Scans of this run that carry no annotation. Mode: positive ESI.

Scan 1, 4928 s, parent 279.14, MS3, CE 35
261.3069   10000
243.2471   5786
221.3097   5708
223.4203   3115
168.8793   3032
135.1707   2717
174.9535   2620
219.3136   2578
125.0796   2367
235.3129   2208
189.0804   2137
145.0152   1897
95.0401   1622
185.0117   1429
251.5525   1373
237.0383   1344
130.8612   1110
203.3249   1074
122.7642   915
204.9274   903
136.9985   850
183.0716   815

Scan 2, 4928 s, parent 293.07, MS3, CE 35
275.1915   10000
234.8830   3296
251.0918   2362
209.1569   2344
265.1912   2106
257.2153   1488
219.1738   1403
197.2001   1324
153.0574   967
163.0488   839
247.0220   827
223.3098   789
233.2271   723
161.1565   687
215.0435   665
217.2858   626
147.2648   469
192.9286   425
110.9242   413
133.1616   382
235.4949   370
136.9020   363

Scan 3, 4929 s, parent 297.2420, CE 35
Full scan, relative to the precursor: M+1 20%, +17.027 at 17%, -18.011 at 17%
279.1910   10000
243.0638   1656
261.1490   1547
239.1346   890

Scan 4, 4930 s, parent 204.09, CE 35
143.9500   10000
167.9185   8813
125.9948   4270
113.9698   4175
185.9982   4121
156.0602   2488
137.9015   1609
126.9271   702
150.0165   665
95.9245   601
144.9806   491
96.9444   301

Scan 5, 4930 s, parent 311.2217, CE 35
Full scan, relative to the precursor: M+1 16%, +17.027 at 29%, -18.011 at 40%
293.1840   10000
275.1435   2010
253.1533   801
195.1647   443
213.0512   308

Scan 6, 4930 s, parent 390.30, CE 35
341.2788   10000
355.0132   571
372.8901   445
359.3866   367
313.2522   311

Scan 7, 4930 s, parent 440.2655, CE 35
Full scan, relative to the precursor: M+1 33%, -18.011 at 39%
422.4147   10000
391.0206   7168
281.3272   5342
367.0894   2295
318.0261   2021
421.4863   1987
249.2451   1703
405.2625   1703
277.2830   1591
172.9958   1449
261.2043   1407
290.9519   1246
409.3881   1193
391.7033   1154
403.8761   1152
341.2495   1133
301.3083   1119
412.4720   1041
353.2650   952
388.9361   890
411.1270   746
381.0273   585

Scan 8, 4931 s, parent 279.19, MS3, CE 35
261.1752   10000
221.1163   9058
243.2373   6025
155.0661   5356
109.0276   3921
169.1781   3586
146.9784   3179
97.0328   2178
233.3126   2084
183.1427   2041
164.9519   1820
202.9698   1803
197.1850   1677
133.1180   1467
251.2974   1437
138.9886   1421
201.2233   1393
219.3747   1337
178.9817   1274
121.1172   1201
195.1037   1107
170.9949   898

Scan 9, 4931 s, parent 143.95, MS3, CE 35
125.9964   10000

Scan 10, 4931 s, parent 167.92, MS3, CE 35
125.9297   10000
110.0133   7544
150.0226   5063
137.9064   2705
126.9058   1658
122.1094   1364

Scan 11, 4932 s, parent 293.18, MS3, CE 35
94.3612   10000
235.3208   6514
138.9145   3728
275.2959   3083
205.2998   2460
145.2632   2247
173.0324   1790
251.1976   1621
209.2970   1406
164.8911   1320
250.2623   1197
155.1988   869
148.7058   793
121.0938   643

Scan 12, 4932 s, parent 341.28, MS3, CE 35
323.3971   10000
332.8242   437
120.9735   396
247.0587   358
197.1409   352
223.2554   315
160.9323   303

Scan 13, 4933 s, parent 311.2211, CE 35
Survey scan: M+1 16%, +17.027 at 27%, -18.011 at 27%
293.1887   10000
275.1754   1747
253.1127   935
210.9964   435

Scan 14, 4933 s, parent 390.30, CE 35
341.3937   10000
359.0439   789
355.2898   669
373.1908   394
369.3836   355

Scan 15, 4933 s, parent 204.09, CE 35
143.9196   10000
167.9250   9077
186.0958   5601
113.9608   5557
125.9421   5518
137.9736   2700
156.0243   2057
95.9489   1042
144.9887   870
126.9655   811
162.0535   748
150.0544   611
83.9584   475
173.9952   328

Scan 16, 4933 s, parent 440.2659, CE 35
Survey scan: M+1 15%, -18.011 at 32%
340.3270   10000
300.2271   4197
421.4569   3936
283.2646   3013
404.8257   2266
281.9898   2238
418.4703   2225
306.2528   2220
363.1768   2029
410.7196   1877
257.0576   1844
277.2925   1841
211.1747   1748
422.2563   1495
366.7644   1488
295.1718   1465
364.4453   1448
350.1536   1436
365.9452   1256
423.1129   1201
259.3238   1191
402.0155   1047

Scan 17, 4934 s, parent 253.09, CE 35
235.1938   10000
150.9883   7632
217.1321   4175
210.9672   2830
232.0526   1653
199.0034   1410
225.1306   1406
151.9949   1107
188.9634   1085
106.9585   585
96.9350   576
123.1289   544
207.2282   536
197.1186   498
129.9682   437
125.0214   431
88.9053   422
156.8765   388
126.8715   373
152.8962   371
211.7650   356
161.0163   346

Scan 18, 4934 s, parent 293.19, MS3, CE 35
275.1864   10000
235.1481   3091
251.3387   2939
208.4745   2791
239.2670   2375
219.3368   2205
197.0206   2098
140.5660   1561
233.2979   1560
257.3994   1178
150.9955   1177
152.9425   1072
205.1395   951
263.4142   939
191.2385   919
203.4550   906
211.0358   842
112.8039   793
247.1435   768
214.8387   684
109.3543   627
193.3835   625

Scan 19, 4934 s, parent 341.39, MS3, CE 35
323.3426   10000
247.2331   2686
175.1011   741
160.8693   558
163.0041   555
170.7490   521
148.8687   419
299.4008   419
231.0999   391
313.1798   326
203.1251   303

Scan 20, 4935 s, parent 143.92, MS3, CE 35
126.0000   10000

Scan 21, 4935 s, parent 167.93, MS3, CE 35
126.0372   10000
109.9994   4854
149.9743   4834
138.0231   1710
126.9278   1621
109.0890   894
108.0406   647
124.1750   630
121.9965   409

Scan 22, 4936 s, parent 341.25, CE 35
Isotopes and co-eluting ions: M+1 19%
323.2853   10000
247.2560   332
135.0680   304

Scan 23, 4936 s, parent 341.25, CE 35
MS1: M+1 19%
325.2151   10000

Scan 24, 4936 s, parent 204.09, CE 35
167.9855   10000
143.9278   9922
125.9850   5386
113.9478   5220
186.0812   4707
137.9584   3027
156.0084   1979
95.9803   1522
145.0209   870
162.0497   704
150.0271   570
126.9907   382

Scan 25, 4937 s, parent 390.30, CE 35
341.2618   10000
359.1405   909
355.1930   318

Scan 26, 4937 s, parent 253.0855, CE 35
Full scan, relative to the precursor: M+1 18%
235.0997   10000
150.9727   3552
217.1379   2435
225.2626   2279
207.1920   2062
211.1115   2000
169.1289   1715
166.8566   1030
152.0556   856
199.2564   784
197.1937   783
179.0399   677
123.0190   663
120.9665   649
141.1103   635
193.1786   632
175.1636   557
103.8882   537
180.8499   380
96.8656   336
129.0903   331

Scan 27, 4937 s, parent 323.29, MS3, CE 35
151.1182   10000
281.4875   9688
295.1852   8154
245.2972   7773
105.0508   6953
211.1736   5850
305.3122   5581
247.3323   5459
303.4513   4106
197.2438   3804
144.9988   3792
121.0517   3499
157.3609   3047
277.2272   2340
287.3325   1777
183.4217   1355
227.1182   1196
268.8969   1082

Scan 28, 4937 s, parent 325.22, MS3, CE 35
307.2149   10000
247.3180   2705
170.9117   920
185.1112   908
255.2742   786
135.0970   709
159.1209   591
106.9398   573
116.8833   547
289.4452   529
283.1227   503
127.1989   444
162.8361   411
153.1980   383
211.5782   379
269.4360   378
249.3901   326
223.3918   320
181.2296   307
144.9614   306
195.1612   303

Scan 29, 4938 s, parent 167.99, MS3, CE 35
125.9996   10000
137.9566   4705
149.9769   4148
109.8243   2988
127.2145   1772
109.0591   1470
108.0486   1339

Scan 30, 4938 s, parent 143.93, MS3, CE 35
126.0036   10000

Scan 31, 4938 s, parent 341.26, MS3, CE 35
323.3647   10000
146.8235   567
175.2608   516
216.9879   507
299.3572   459
165.2159   451
141.1647   319
135.0629   303

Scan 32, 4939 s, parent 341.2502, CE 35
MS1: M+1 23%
323.2973   10000

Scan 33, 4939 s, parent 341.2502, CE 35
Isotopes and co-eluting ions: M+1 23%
325.2652   10000
307.2602   723

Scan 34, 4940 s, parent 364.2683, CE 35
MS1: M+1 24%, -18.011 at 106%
346.3133   10000
347.2860   4089
273.9748   2156
202.8791   1691
130.1575   1427
277.3275   1316
297.2722   1268
329.2515   1072
206.9957   1000
315.1537   945
150.9788   916
182.1497   911
165.1374   893
255.1313   802
158.9210   719
283.1687   703
310.2127   588
313.2347   526
214.9163   521
185.1208   435
233.0202   426
173.0892   411

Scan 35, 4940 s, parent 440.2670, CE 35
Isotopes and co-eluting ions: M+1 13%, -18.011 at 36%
422.3349   10000
421.7046   4331
423.4604   2292
369.2791   1814
399.2141   1787
405.0401   1725
409.0432   1555
249.0710   1498
384.2264   1425
353.2758   1348
239.1819   1335
356.9944   1309
406.3143   1306
168.7974   1163
244.8354   1036
193.1246   952
152.1191   914
257.1282   850
362.3618   812
381.6678   803
354.2694   772
391.3571   772

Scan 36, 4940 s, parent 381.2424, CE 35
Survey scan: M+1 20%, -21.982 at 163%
363.1803   10000
345.2887   763
339.1319   612
311.2335   420
267.2719   373
237.1333   361

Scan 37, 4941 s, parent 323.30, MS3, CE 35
305.2649   10000
247.2502   2571
245.1594   2366
277.2721   1065
121.1624   935
185.1912   849
159.1341   827
148.8751   798
143.1089   794
169.0584   790
287.4708   767
138.8153   720
191.2391   640
267.1160   621
96.7524   600
281.3033   591
157.0419   580
108.9577   538
145.1232   454
183.1267   447
180.7571   378
230.9997   375

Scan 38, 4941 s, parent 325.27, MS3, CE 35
307.3583   10000
247.3130   1735
185.1208   961
289.3998   728
153.0281   714
279.3629   676
225.1497   664
169.0875   607
187.1030   585
265.0189   516
156.8557   469
283.3617   435
193.1670   434
170.9529   387
151.1431   377
166.9302   370
173.0786   362
159.2536   356
251.2414   351
109.1133   338
197.1931   337
129.0965   336

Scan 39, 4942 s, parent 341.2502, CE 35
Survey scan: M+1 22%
323.2393   10000

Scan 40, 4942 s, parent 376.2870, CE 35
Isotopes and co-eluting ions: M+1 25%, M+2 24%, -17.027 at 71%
358.9327   10000
341.1157   8926
327.2904   8872
328.6795   942
322.9291   789
224.8549   748
175.1370   540
313.1610   503
345.2561   467
262.8961   460
291.2404   457
285.0917   428
153.0405   421
194.8290   409
205.0185   409
350.2254   352
301.7581   341
295.3212   333
189.1417   332

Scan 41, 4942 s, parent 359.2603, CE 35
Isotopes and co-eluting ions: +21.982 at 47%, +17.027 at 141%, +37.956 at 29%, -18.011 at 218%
341.2561   10000
251.3151   2224
265.2099   1049
340.3271   703
247.2855   582
315.3597   485

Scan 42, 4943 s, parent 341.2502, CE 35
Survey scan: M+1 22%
325.3232   10000

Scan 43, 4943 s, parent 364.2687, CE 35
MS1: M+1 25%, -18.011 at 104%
305.2133   10000
318.0089   6514
202.9364   6499
347.2744   5771
155.1201   5186
137.0126   4131
217.1944   3218
267.0406   3093
153.0560   2964
328.7154   2864
182.0319   2549
237.1235   2285
289.7256   2034
284.7964   1823
314.7094   1333

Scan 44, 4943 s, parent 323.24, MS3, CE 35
305.3038   10000
247.2036   8179
169.1057   3538
183.1811   2898
281.1696   2786
287.1727   2474
277.1339   2390
245.4386   2371
149.1043   1665
106.9894   1572
155.1476   1462
267.1672   1425
295.2567   1337
197.1140   1260
213.0216   1209
146.9804   1186
121.0029   1184
135.0340   1079
157.0668   1072
211.0590   972
170.9823   917
265.1237   911

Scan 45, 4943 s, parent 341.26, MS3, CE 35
323.2609   10000
135.0844   2466
187.1778   2131
251.5815   1826
243.2516   1697
229.2312   1666
120.9951   1102
305.2228   986
119.0800   956
216.7234   849

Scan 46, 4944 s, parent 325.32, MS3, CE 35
307.2314   10000
247.2001   3420
134.9925   692
289.2584   597
171.0754   574
279.5094   533
269.3827   492
207.2961   488

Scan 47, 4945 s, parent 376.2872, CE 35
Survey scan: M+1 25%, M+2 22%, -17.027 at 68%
341.3035   10000
358.9303   6323
357.8377   3960
340.0495   1426
326.6532   1196
323.0089   1190
290.9069   740
238.1478   660
262.2517   633
255.0765   575
295.3074   575
353.0883   466
224.1625   429
133.1717   389
359.6992   326
315.3230   316
328.2585   303

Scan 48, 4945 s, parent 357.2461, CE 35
341.2349   10000
251.2604   1898
265.2244   919
326.1616   367
247.2054   357
269.2002   325

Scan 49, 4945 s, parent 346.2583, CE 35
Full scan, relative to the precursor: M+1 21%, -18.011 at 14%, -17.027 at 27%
328.0822   10000
329.1008   8032
275.2730   3669
296.9501   3333
279.3099   2668
198.9012   2568
293.3185   2141
155.0514   1622
209.1951   1605
179.0745   1285
235.0733   1284
197.2226   1234
311.1490   1210
283.1897   1208
187.0055   996
200.1673   915
150.8400   891
223.2430   756
211.1892   723
241.1736   723
127.0274   687
135.0511   685

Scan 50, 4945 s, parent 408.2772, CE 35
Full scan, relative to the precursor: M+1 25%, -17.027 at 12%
390.3341   10000
341.2450   6064
354.2442   2571
385.0294   2180
391.2575   1864
381.3214   1199
367.1548   1172
373.0364   999
249.9602   952
243.1725   895
331.0845   886
261.2301   768
123.0485   679
355.3469   562
211.0858   529
116.9910   455

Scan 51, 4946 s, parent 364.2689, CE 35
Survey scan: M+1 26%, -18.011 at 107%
347.1494   10000
346.2376   9819
305.0810   6694
330.2421   3997
321.2208   2957
277.2451   1952
181.9337   1853
332.8787   1815
179.1795   1669
233.1911   1511
329.0248   1506
245.0314   1399
203.2384   1318
155.1047   1129
136.1299   1019
133.1040   1017
151.0643   994
225.1485   990
289.8590   990
322.8695   951
314.2021   912
135.0853   844

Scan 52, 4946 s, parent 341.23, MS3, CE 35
323.3225   10000
251.2608   5117
257.1233   1271
187.0845   1239
147.0840   1235
305.3000   1119
159.0396   1005
238.3291   876
109.0258   840
107.0559   564
299.3485   522
163.1024   505
311.2829   491
145.0997   470
233.4712   447
255.1915   426
240.8131   404
259.4811   382
271.4115   345
120.9625   344
118.9999   316

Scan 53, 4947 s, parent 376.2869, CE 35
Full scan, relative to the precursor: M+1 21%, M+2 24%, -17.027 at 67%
358.9365   10000
341.1854   9736
327.3808   6553
335.0241   1667
345.1068   1458
326.3679   1454
367.3997   1346
301.1433   942
303.2188   837
250.2762   754
330.3975   685
278.3378   660
293.0751   624
332.3380   587
121.1404   586
257.1226   551
227.1086   475
316.3513   467
175.1145   462
195.0386   429
267.1794   396
294.9084   339

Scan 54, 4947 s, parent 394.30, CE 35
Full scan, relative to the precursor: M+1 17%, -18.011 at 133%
377.0221   10000
341.3713   9751
376.2835   5767
359.1881   5181
353.6689   3923
385.2509   2524
225.1744   2385
243.0704   2261
349.3931   1962
267.3204   1748
344.1389   1669
343.1794   1581
168.8764   1237
358.0599   1129
345.0953   1037
274.0446   980
364.1339   936
263.7139   902
297.0203   823
289.2418   773
372.2876   771
208.0661   730

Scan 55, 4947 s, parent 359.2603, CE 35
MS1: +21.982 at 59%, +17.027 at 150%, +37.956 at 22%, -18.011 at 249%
341.3221   10000
251.2657   1065
323.2831   1035
265.1876   732
310.1594   545
338.1780   431
317.8066   355
350.6757   327

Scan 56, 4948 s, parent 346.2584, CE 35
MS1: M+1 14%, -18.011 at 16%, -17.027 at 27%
328.9597   10000
327.9173   5312
275.2708   4094
297.0528   2358
168.9500   1350
253.2338   1257
196.8843   1188
310.1078   1174
293.3152   1110
265.0262   917
102.0047   875
139.0429   671
315.1320   567
304.2509   549
302.8903   508
153.0893   488
323.0533   482
177.0964   420
241.1054   328
310.9304   302

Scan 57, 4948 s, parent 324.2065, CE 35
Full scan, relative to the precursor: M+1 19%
268.1174   10000
211.9754   363

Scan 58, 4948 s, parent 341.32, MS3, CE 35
323.3426   10000
173.0826   2194
293.8612   1112
171.5195   1093
265.4650   1022
299.4460   936
233.4051   818
257.0613   610
186.9346   583
251.4496   560
111.0279   399
232.6921   399
207.6170   376
247.3633   330

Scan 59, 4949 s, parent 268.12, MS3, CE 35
212.0853   10000
252.0109   1113

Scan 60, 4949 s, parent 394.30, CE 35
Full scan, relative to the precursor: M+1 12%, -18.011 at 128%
377.0949   10000
376.2034   2242
327.2025   2095
341.2596   2040
363.0956   1512
345.0645   1129
201.0921   840
334.2819   724
211.0018   721
165.2014   681
228.9732   609
359.2404   535
274.9296   525
277.2350   373
244.8661   368
213.1366   325

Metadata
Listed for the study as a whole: food metagenome, blank sample
MS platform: LTQ-FT (Thermo Fisher Scientific)
Run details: food: Lactic acid bacteria beverages; organism: food metagenome
Data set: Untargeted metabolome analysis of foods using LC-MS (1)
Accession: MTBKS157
